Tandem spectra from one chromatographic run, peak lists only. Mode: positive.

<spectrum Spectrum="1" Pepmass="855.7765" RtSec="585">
<mz>171.115 248.823 417.011 418.013 419.998 422.418 422.892 425.828 426.152 426.353 430.075 430.203 430.766 434.358 435.355 435.493 435.871 438.051 438.672 448.275 449.731 451.357 453.524 456.901 465.357 466.382 467.068 468.123 468.828 489.444 503.898 509.329 588.113 621.413 801.824 848.311</mz>
<i>67 33 33 33 33 33 33 33 33 33 33 33 33 33 33 33 33 33 33 33 33 33 33 33 33 33 33 67 33 67 33 33 67 67 100 67</i>
</spectrum>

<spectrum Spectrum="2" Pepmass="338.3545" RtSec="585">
<mz>46.067 57.072 69.071 71.087 72.045 79.056 81.074 83.088 85.101 87.049 88.079 95.092 97.104 100.082 101.063 109.103 111.124 114.094 121.104 125.099 132.064 135.121 154.091 155.097 163.158 183.089 187.079 215.964 216.957 219.875 224.119 224.740 304.801 321.124 321.318 338.356</mz>
<i>28 70 92 42 28 28 28 100 42 28 42 28 42 28 28 42 28 70 42 28 28 28 28 28 28 70 28 28 28 14 14 28 28 28 42 42</i>
</spectrum>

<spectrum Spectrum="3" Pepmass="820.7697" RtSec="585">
<mz>92.987 110.064 182.082 267.143 268.109 271.912 293.094 311.271 354.261 365.334 369.321 373.793 429.088 430.694 431.102 439.220 461.563 492.422 521.479 523.481 535.481 547.499 549.497 575.527 576.762 590.133 661.783 666.455 701.558 729.203 751.230 784.879 800.763 802.796 803.764 809.816</mz>
<i>33 33 33 17 17 17 33 33 33 33 33 33 17 17 17 17 33 33 66 33 33 50 100 33 17 33 33 33 33 33 33 33 33 33 33 33</i>
</spectrum>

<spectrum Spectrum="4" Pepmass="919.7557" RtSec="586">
<mz>204.160 221.092 294.209 295.119 295.293 296.119 299.062 299.303 303.074 304.816 305.196 306.304 327.827 328.209 328.670 385.963 463.930 475.903 477.360 477.566 477.763 487.240 500.683 634.143 674.093 689.077 699.828 718.567 733.585 738.897 814.919 860.995 867.552 878.231 916.323 919.755</mz>
<i>14 14 14 8 8 8 8 8 8 8 8 8 8 8 8 14 8 8 8 8 8 14 14 14 14 14 14 14 14 14 14 14 14 14 14 100</i>
</spectrum>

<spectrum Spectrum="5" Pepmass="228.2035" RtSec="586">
<mz>55.055 67.057 69.034 71.085 79.057 81.073 83.090 95.086 98.961 109.105 110.037 112.044 113.899 116.987 117.928 119.010 121.896 122.037 122.166 123.092 124.018 125.060 125.165 126.846 130.072 133.074 134.904 135.090 136.119 140.069 141.898 142.185 142.955 144.188 145.007 149.140</mz>
<i>50 100 50 50 50 76 50 100 50 50 26 26 26 26 26 26 26 26 26 26 26 26 26 26 26 26 26 26 26 26 26 26 26 26 26 26</i>
</spectrum>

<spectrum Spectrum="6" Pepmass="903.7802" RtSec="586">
<mz>97.919 102.090 221.031 329.741 352.375 355.307 356.237 357.182 359.078 361.073 365.947 367.260 367.454 376.270 437.102 453.091 503.132 525.818 573.112 601.543 602.546 603.564 604.559 634.684 645.532 703.860 742.370 752.552 761.627 778.784 796.819 864.409 867.734 867.929 886.924 903.774</mz>
<i>10 10 10 10 5 5 5 5 5 5 5 5 5 10 10 10 10 10 10 10 10 34 71 10 10 10 10 10 10 10 10 10 10 10 10 100</i>
</spectrum>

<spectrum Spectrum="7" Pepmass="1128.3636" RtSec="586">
<mz>65.983 160.929 192.892 223.157 308.759 355.084 389.269 408.489 429.106 441.898 449.446 456.550 462.748 503.129 506.014 509.546 515.202 525.798 538.311 541.482 541.675 541.966 543.927 545.715 651.176 655.958 873.257 887.116 903.795 944.227 1023.752 1057.952 1058.290 1110.891 1117.107 1128.375</mz>
<i>16 16 16 16 16 31 16 16 24 16 16 16 16 16 8 8 16 8 8 8 8 8 8 8 16 16 16 16 16 16 16 16 16 24 16 100</i>
</spectrum>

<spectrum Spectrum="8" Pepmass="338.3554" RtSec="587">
<mz>69.077 84.090 85.100 85.992 91.033 97.070 100.078 111.118 114.091 135.119 149.145 158.103 216.903 221.871 222.012 222.116 222.785 223.192 224.812 225.002 225.200 226.146 226.962 227.165 227.863 228.880 228.995 229.288 229.795 233.259 233.792 243.268 271.099 298.901 322.934 338.356</mz>
<i>33 33 33 33 33 33 33 33 33 33 33 33 33 67 33 33 33 33 100 33 33 33 67 67 67 33 33 67 67 29 29 33 33 33 33 33</i>
</spectrum>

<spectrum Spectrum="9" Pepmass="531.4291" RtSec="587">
<mz>56.076 71.089 85.946 88.981 90.912 97.104 105.004 116.861 135.112 209.087 210.084 229.770 235.797 243.294 273.192 331.903 332.152 332.339 334.127 345.230 365.243 370.047 375.790 384.040 385.002 385.474 396.386 407.081 413.371 432.761 455.757 461.943 477.744 489.065 520.007 528.841</mz>
<i>50 50 50 50 50 100 50 50 50 50 50 50 50 50 50 43 43 43 43 50 50 50 50 43 43 43 50 50 50 50 50 50 50 50 50 50</i>
</spectrum>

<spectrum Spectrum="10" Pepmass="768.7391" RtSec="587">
<mz>70.898 160.049 186.226 190.165 201.983 202.888 205.991 215.983 220.233 234.788 279.867 345.222 366.797 466.549 468.326 475.513 476.378 477.651 480.873 495.466 505.777 509.478 523.486 534.431 543.547 558.680 605.236 606.959 628.073 636.813 667.003 669.866 714.811 715.281 732.801 741.336</mz>
<i>50 50 50 50 50 50 50 50 50 50 50 50 50 50 50 43 43 43 50 50 50 50 100 50 50 50 50 50 50 50 50 50 50 50 50 50</i>
</spectrum>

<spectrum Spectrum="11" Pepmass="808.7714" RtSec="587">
<mz>50.052 55.044 92.034 155.074 200.163 259.127 302.176 302.863 310.695 333.031 347.812 377.186 402.743 452.298 459.256 482.668 535.493 537.531 549.506 551.521 553.007 557.229 559.753 560.984 561.627 562.946 563.453 572.775 630.527 666.774 680.155 695.432 711.295 729.343 778.752 790.768</mz>
<i>50 50 50 100 50 100 50 50 50 50 50 50 50 50 50 50 100 50 100 50 43 43 43 43 43 43 50 50 50 50 50 50 50 50 50 50</i>
</spectrum>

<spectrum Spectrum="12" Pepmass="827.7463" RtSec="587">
<mz>180.094 194.184 201.899 204.831 208.090 223.953 226.755 236.287 237.949 238.869 249.917 273.992 293.034 295.942 314.173 443.767 452.791 460.449 466.239 484.157 495.698 499.664 521.620 535.490 540.144 543.235 547.870 654.748 660.865 680.775 684.057 686.827 694.054 709.575 809.859 827.754</mz>
<i>11 11 11 11 11 11 11 11 11 11 11 11 11 11 22 11 11 11 11 11 11 11 11 11 11 11 11 11 11 11 11 11 11 11 22 100</i>
</spectrum>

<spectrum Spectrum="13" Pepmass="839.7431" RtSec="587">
<mz>206.060 223.762 223.972 227.827 235.827 289.879 292.916 315.669 315.842 323.660 325.346 370.158 383.022 433.486 438.054 441.785 446.094 454.492 455.934 466.953 469.702 485.857 528.327 534.294 536.990 537.561 543.789 606.038 620.033 626.700 633.540 639.199 691.372 803.783 827.706 839.745</mz>
<i>15 15 15 15 15 15 15 15 30 15 15 15 30 15 15 30 15 15 15 15 15 15 15 15 15 15 15 15 15 15 15 15 30 30 30 100</i>
</spectrum>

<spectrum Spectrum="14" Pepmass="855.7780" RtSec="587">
<mz>193.167 198.986 207.977 208.881 212.941 235.920 239.874 242.755 250.220 253.232 263.211 265.262 268.993 272.795 273.167 285.334 294.983 298.200 324.839 325.188 331.120 350.062 357.022 362.382 370.320 377.847 378.011 383.850 395.354 405.064 408.477 410.980 415.285 418.042 767.919 855.786</mz>
<i>7 7 7 7 7 7 7 7 7 7 7 7 7 7 7 7 7 7 7 7 7 7 7 7 7 7 7 7 7 7 7 7 7 7 14 100</i>
</spectrum>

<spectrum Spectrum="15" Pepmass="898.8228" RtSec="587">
<mz>153.007 184.947 185.933 194.198 196.031 205.227 206.128 207.154 253.210 255.804 387.250 445.444 446.824 448.671 467.405 483.505 488.875 499.208 499.843 584.044 585.380 587.200 589.559 597.499 599.517 600.543 600.836 601.542 603.574 636.916 655.547 855.777 862.781 863.780 881.807 898.815</mz>
<i>12 25 12 12 12 12 12 12 12 12 12 12 12 12 12 12 12 12 12 12 12 12 12 12 49 12 12 62 25 25 12 25 25 25 85 100</i>
</spectrum>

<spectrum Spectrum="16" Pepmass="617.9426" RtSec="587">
<mz>112.028 144.868 158.910 162.974 167.160 168.011 172.065 177.795 180.230 184.997 185.954 188.024 189.903 192.007 201.105 212.259 259.918 309.018 337.999 346.077 348.817 354.115 359.065 436.998 442.453 443.098 444.860 450.906 453.228 457.216 457.318 510.846 513.582 515.198 518.533 546.016</mz>
<i>26 13 13 13 13 13 13 13 13 13 13 13 13 13 13 13 13 13 13 13 13 13 13 13 13 13 13 26 13 13 26 100 13 13 13 13</i>
</spectrum>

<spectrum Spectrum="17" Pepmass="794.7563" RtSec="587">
<mz>170.091 207.096 275.019 275.203 276.344 277.083 279.702 288.015 392.456 393.283 395.468 399.304 404.889 405.710 410.231 418.168 421.151 425.723 434.039 441.168 453.836 459.858 464.199 465.423 474.499 475.866 486.408 488.332 495.457 495.889 521.488 523.499 549.523 696.834 698.831 790.625</mz>
<i>50 50 25 25 25 25 25 25 25 25 25 25 25 25 25 25 25 25 25 25 25 25 25 25 25 25 25 25 75 25 75 100 50 50 50 50</i>
</spectrum>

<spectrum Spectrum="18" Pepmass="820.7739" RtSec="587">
<mz>382.230 385.184 390.146 394.050 395.759 396.663 401.720 402.850 404.980 406.692 410.183 418.257 418.706 421.708 424.975 426.292 430.055 443.246 444.904 445.397 446.884 452.223 457.718 461.825 467.114 474.175 495.457 521.485 547.492 549.493 575.537 577.531 616.947 675.015 788.181 820.782</mz>
<i>18 18 18 18 18 18 18 18 18 18 18 18 18 18 18 18 18 18 18 18 18 18 35 18 18 18 35 35 52 100 35 35 35 35 35 52</i>
</spectrum>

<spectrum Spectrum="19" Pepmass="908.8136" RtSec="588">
<mz>90.062 268.127 316.374 317.813 321.063 322.980 326.790 330.149 337.121 337.960 348.415 349.022 353.291 355.651 356.898 374.339 374.753 378.929 384.239 392.336 393.392 430.090 534.431 605.568 642.237 693.669 694.361 697.364 697.702 703.535 703.788 770.819 807.086 812.841 875.492 908.812</mz>
<i>10 10 5 5 5 5 5 5 5 5 5 5 5 5 5 5 5 5 5 5 5 10 10 10 10 5 5 5 5 5 5 10 10 10 10 100</i>
</spectrum>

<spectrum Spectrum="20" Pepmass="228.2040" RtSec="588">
<mz>55.056 67.057 69.071 79.055 81.072 91.056 95.089 96.046 97.099 104.902 105.045 106.055 109.103 113.043 117.139 119.087 120.002 120.934 122.889 127.040 127.959 141.937 144.059 149.030 151.197 152.043 154.049 154.845 155.939 157.013 158.004 159.144 163.884 163.985 167.136 210.066</mz>
<i>40 60 40 40 80 40 100 20 20 20 20 20 60 40 20 40 40 20 20 20 20 20 20 20 20 20 20 20 20 20 20 20 20 20 20 40</i>
</spectrum>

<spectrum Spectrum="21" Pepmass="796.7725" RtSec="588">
<mz>84.007 103.079 108.080 220.125 265.089 266.136 266.282 266.778 268.116 270.868 273.207 289.853 291.864 292.986 296.789 299.858 300.778 361.896 394.812 419.227 421.720 422.150 424.023 432.180 437.954 495.473 509.476 523.503 537.506 551.529 565.544 622.392 691.289 753.524 778.812 796.772</mz>
<i>21 21 21 21 11 11 11 11 11 11 21 11 11 11 11 11 11 21 21 11 11 11 11 11 11 21 32 100 43 43 32 21 21 21 21 21</i>
</spectrum>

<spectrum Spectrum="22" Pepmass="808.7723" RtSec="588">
<mz>114.946 155.080 164.884 259.128 303.916 320.661 320.779 325.090 326.407 327.331 327.751 328.120 329.236 330.030 330.799 332.675 332.877 334.053 336.747 363.181 410.836 500.576 507.451 523.484 535.504 536.513 537.516 549.504 556.514 563.524 577.562 608.075 608.717 686.449 752.811 754.740</mz>
<i>40 40 40 40 40 20 20 20 20 20 20 20 20 20 20 20 20 20 40 40 40 40 40 40 40 40 100 60 40 40 40 40 40 40 40 40</i>
</spectrum>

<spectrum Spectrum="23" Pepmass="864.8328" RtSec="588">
<mz>251.192 322.675 322.814 323.223 324.191 325.369 325.869 327.978 329.152 330.109 333.054 334.672 336.054 336.920 339.251 342.874 345.361 346.287 350.652 357.948 371.826 377.086 378.968 382.280 383.072 383.179 383.722 386.891 485.223 516.820 552.565 565.548 578.552 626.395 694.637 808.637</mz>
<i>100 50 50 50 50 50 50 50 50 50 50 50 50 50 50 50 100 50 50 50 50 50 50 50 50 50 50 50 100 100 50 100 100 100 100 100</i>
</spectrum>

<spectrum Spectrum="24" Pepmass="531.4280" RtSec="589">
<mz>50.998 57.072 71.087 73.035 83.086 85.101 97.104 99.120 101.900 103.847 105.003 106.045 109.005 111.119 113.139 123.015 132.929 133.954 172.861 183.778 209.170 251.790 254.181 258.039 258.741 272.817 273.088 273.202 306.890 345.223 350.150 358.890 407.294 410.255 411.095 531.430</mz>
<i>11 13 27 13 11 23 23 11 7 7 100 7 7 17 7 22 7 7 7 7 7 7 7 7 7 7 7 7 7 25 7 7 7 7 7 11</i>
</spectrum>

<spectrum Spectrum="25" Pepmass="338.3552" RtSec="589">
<mz>41.041 43.056 55.056 57.071 67.054 69.070 71.088 72.084 78.986 81.073 83.086 85.104 86.062 88.079 93.070 95.086 97.102 100.079 101.063 107.090 109.103 111.119 114.093 121.104 123.124 125.097 128.109 135.117 139.120 142.126 149.138 155.097 156.144 163.152 177.166 338.356</mz>
<i>16 12 23 42 16 100 40 12 12 86 98 28 12 12 12 77 66 16 12 20 32 31 39 27 16 20 16 39 12 16 20 12 16 20 12 20</i>
</spectrum>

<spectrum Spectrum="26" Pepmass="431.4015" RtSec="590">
<mz>46.066 50.000 74.977 83.087 129.062 130.104 131.088 136.070 182.826 189.170 225.227 233.051 247.818 276.202 277.177 279.047 279.275 280.869 280.980 281.117 282.270 282.979 283.111 284.108 284.871 284.980 285.787 285.944 286.858 287.734 288.724 333.654 340.938 369.296 387.380 394.284</mz>
<i>100 50 50 50 75 50 50 75 50 50 50 50 50 25 25 50 25 50 25 25 25 25 25 25 25 25 25 25 50 25 25 50 50 50 50 50</i>
</spectrum>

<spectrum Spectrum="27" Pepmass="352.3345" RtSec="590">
<mz>46.070 87.044 112.026 125.026 131.085 132.015 133.913 135.119 137.947 139.948 140.904 147.943 149.907 151.034 153.077 155.837 159.071 160.037 160.877 169.091 186.036 206.136 214.118 228.239 229.857 230.066 230.755 231.879 231.980 233.030 236.908 239.865 258.221 277.029 317.297 335.317</mz>
<i>100 100 100 52 52 52 52 52 52 52 52 52 52 52 52 100 52 52 52 100 100 52 100 52 52 52 52 52 52 52 52 52 100 52 100 100</i>
</spectrum>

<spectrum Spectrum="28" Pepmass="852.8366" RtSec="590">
<mz>40.021 46.063 236.032 241.238 332.987 355.288 371.032 436.085 437.081 441.328 442.746 445.216 446.382 448.225 450.772 451.767 452.155 456.231 456.889 457.030 457.253 458.079 461.895 499.812 551.518 565.561 578.545 579.567 585.115 593.566 617.841 627.482 816.725 818.204 821.149 834.915</mz>
<i>32 32 32 32 32 32 32 17 17 17 17 17 32 17 17 17 17 17 17 17 17 17 17 32 48 32 48 100 32 32 32 32 32 32 32 32</i>
</spectrum>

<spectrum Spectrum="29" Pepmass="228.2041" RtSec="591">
<mz>44.926 54.917 65.894 67.062 69.071 69.963 71.050 72.005 81.074 82.030 95.089 97.103 116.093 117.139 128.124 133.916 135.948 138.031 138.853 140.106 143.071 145.046 147.057 153.112 155.064 156.942 157.060 175.786 185.192 185.787 191.831 200.004 210.071 212.771 218.799 220.240</mz>
<i>50 50 50 50 50 50 50 50 50 50 100 50 50 50 43 43 43 43 43 43 43 50 43 43 43 43 43 50 50 50 50 50 50 50 50 50</i>
</spectrum>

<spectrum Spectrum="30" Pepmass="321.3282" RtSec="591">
<mz>93.974 95.091 113.859 122.845 146.949 149.023 153.843 154.071 205.965 208.900 209.011 211.234 212.808 213.828 215.201 216.262 216.892 219.962 220.083 220.759 222.221 231.963 232.083 232.760 233.105 234.228 237.052 237.258 238.064 241.882 242.077 242.248 279.305 297.222 300.936 314.716</mz>
<i>50 100 50 50 50 50 50 50 50 43 43 43 43 43 43 43 43 43 50 43 43 43 43 43 50 43 43 43 43 43 50 43 100 50 50 50</i>
</spectrum>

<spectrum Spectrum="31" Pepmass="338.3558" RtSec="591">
<mz>41.040 46.066 54.934 55.055 57.071 67.060 69.071 71.086 72.085 79.057 81.071 83.086 85.108 93.073 95.090 97.100 100.079 101.063 107.088 109.109 111.119 114.096 121.104 123.121 125.136 128.113 135.121 137.134 149.140 153.169 167.152 177.162 183.090 260.947 303.315 338.355</mz>
<i>16 16 8 16 54 16 90 93 16 24 43 86 24 24 52 90 39 24 31 16 16 31 39 8 16 16 100 24 39 16 16 16 16 16 16 16</i>
</spectrum>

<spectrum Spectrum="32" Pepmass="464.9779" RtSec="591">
<mz>73.049 120.138 122.091 128.963 145.009 153.197 156.919 184.101 185.837 190.223 194.192 195.870 196.870 206.980 217.984 221.825 225.759 231.084 269.011 270.262 278.791 279.035 286.722 288.154 299.721 299.988 301.163 302.344 303.051 303.306 309.943 310.140 312.307 315.220 326.904 337.258</mz>
<i>100 50 50 50 50 50 50 100 50 50 50 50 50 50 50 50 50 50 50 50 100 50 50 50 50 50 50 50 50 50 50 100 50 50 50 50</i>
</spectrum>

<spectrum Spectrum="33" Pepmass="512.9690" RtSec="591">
<mz>107.885 111.840 117.049 120.119 122.090 127.081 128.108 135.129 142.030 142.956 146.009 148.967 155.120 202.784 267.828 269.101 270.008 277.324 287.894 291.897 293.038 295.350 300.768 304.916 345.923 367.279 367.728 374.959 376.119 382.071 382.249 390.315 397.660 401.100 405.891 423.901</mz>
<i>5 5 5 5 5 5 5 5 5 5 5 5 5 5 5 5 5 5 5 5 5 5 5 5 11 5 5 5 5 5 5 5 5 5 100 27</i>
</spectrum>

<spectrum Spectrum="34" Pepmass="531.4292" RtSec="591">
<mz>57.069 73.029 85.105 105.003 113.134 123.018 127.147 141.141 145.076 152.131 155.970 157.076 163.154 163.865 169.205 175.811 175.943 184.149 193.089 195.972 196.173 209.072 229.872 232.807 241.016 252.030 256.183 273.199 295.002 298.185 303.039 315.100 332.305 337.077 345.220 433.474</mz>
<i>47 24 36 100 24 24 24 12 12 12 12 12 12 12 12 12 12 12 12 12 12 12 12 12 12 12 12 12 12 12 12 12 12 12 47 24</i>
</spectrum>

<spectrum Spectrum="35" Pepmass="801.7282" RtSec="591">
<mz>150.192 155.066 160.152 168.912 179.232 181.116 186.994 188.018 189.808 214.167 214.990 224.993 289.780 296.922 304.980 344.145 348.397 354.068 364.424 395.295 405.752 408.727 413.780 426.477 434.883 437.486 505.824 520.500 524.187 526.784 529.128 534.076 534.765 535.822 541.507 676.794</mz>
<i>50 50 50 50 50 50 50 50 50 50 50 50 100 50 50 50 50 50 50 50 50 50 50 50 50 50 100 50 50 50 50 50 50 50 50 100</i>
</spectrum>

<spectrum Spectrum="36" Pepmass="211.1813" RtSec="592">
<mz>42.043 59.053 68.027 70.065 72.082 81.071 89.093 90.892 91.055 93.075 95.060 96.088 97.052 105.033 106.084 107.084 108.050 110.071 118.938 119.060 121.040 124.020 126.075 128.947 135.132 140.109 141.960 148.047 150.994 170.087 171.170 172.209 173.850 174.979 184.090 194.072</mz>
<i>67 67 67 100 100 67 33 33 33 67 67 67 33 33 33 67 67 33 33 33 33 33 33 33 33 33 33 33 67 33 33 33 33 33 100 100</i>
</spectrum>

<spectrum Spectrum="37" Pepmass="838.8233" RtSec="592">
<mz>42.930 84.964 97.870 172.181 297.858 299.127 408.113 425.520 427.473 428.860 429.195 432.220 438.471 439.900 443.024 446.156 449.317 450.396 455.493 456.198 457.751 470.025 472.863 474.919 484.241 484.451 485.144 537.511 551.527 565.530 566.536 579.562 730.026 758.763 802.823 820.886</mz>
<i>25 25 25 25 25 25 25 12 12 12 12 12 12 12 12 12 12 12 12 12 12 12 12 12 12 12 12 25 50 100 25 50 25 25 25 25</i>
</spectrum>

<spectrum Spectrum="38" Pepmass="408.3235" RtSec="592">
<mz>61.903 81.021 89.060 130.825 135.083 160.054 160.161 180.115 184.882 185.938 187.057 208.104 221.185 223.079 223.993 224.285 225.138 225.829 227.025 230.044 235.111 236.101 240.052 243.053 250.184 253.129 271.226 294.973 306.907 316.849 337.697 347.199 354.099 368.972 387.427 399.989</mz>
<i>50 75 50 50 50 50 50 50 25 25 50 100 50 50 25 25 50 25 25 25 50 50 50 50 75 75 50 50 50 50 50 50 50 50 50 50</i>
</spectrum>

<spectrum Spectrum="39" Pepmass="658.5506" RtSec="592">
<mz>51.944 59.965 118.902 146.812 171.974 249.731 305.886 308.830 374.888 375.861 393.269 394.039 398.094 400.900 401.148 407.220 407.393 407.861 408.125 408.270 409.165 409.275 436.337 450.071 459.301 465.138 472.059 495.482 497.404 514.738 549.058 600.099 603.315 616.821 622.783 633.303</mz>
<i>36 36 36 36 36 36 36 36 36 36 18 18 18 18 18 18 18 18 18 18 18 18 36 36 36 36 36 36 100 36 36 36 36 36 36 36</i>
</spectrum>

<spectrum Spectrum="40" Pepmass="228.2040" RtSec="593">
<mz>41.040 49.904 55.053 67.058 69.071 72.059 75.089 76.919 79.059 81.070 83.088 85.065 91.055 92.122 93.060 95.089 105.073 107.082 107.979 109.105 112.114 118.066 125.025 133.099 135.049 166.102 171.207 172.192 176.210 176.943 178.198 180.825 182.025 209.048 212.129 214.011</mz>
<i>25 25 50 50 50 25 25 25 25 50 50 50 50 25 25 100 50 25 25 100 25 25 25 25 25 25 21 21 21 21 21 21 21 25 25 25</i>
</spectrum>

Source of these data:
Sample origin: Homo sapiens
MS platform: ABI Sciex 6600 TripleTOF
Strain: MCF-7
Material: breast cancer cells
Genotype: YEATS4 knockdown
Run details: sample source: MCF-7 cell; chromatography: Reversed phase; ACQUITY UPLC BEH Amide (100 x 2.1mm,1.7um)
Data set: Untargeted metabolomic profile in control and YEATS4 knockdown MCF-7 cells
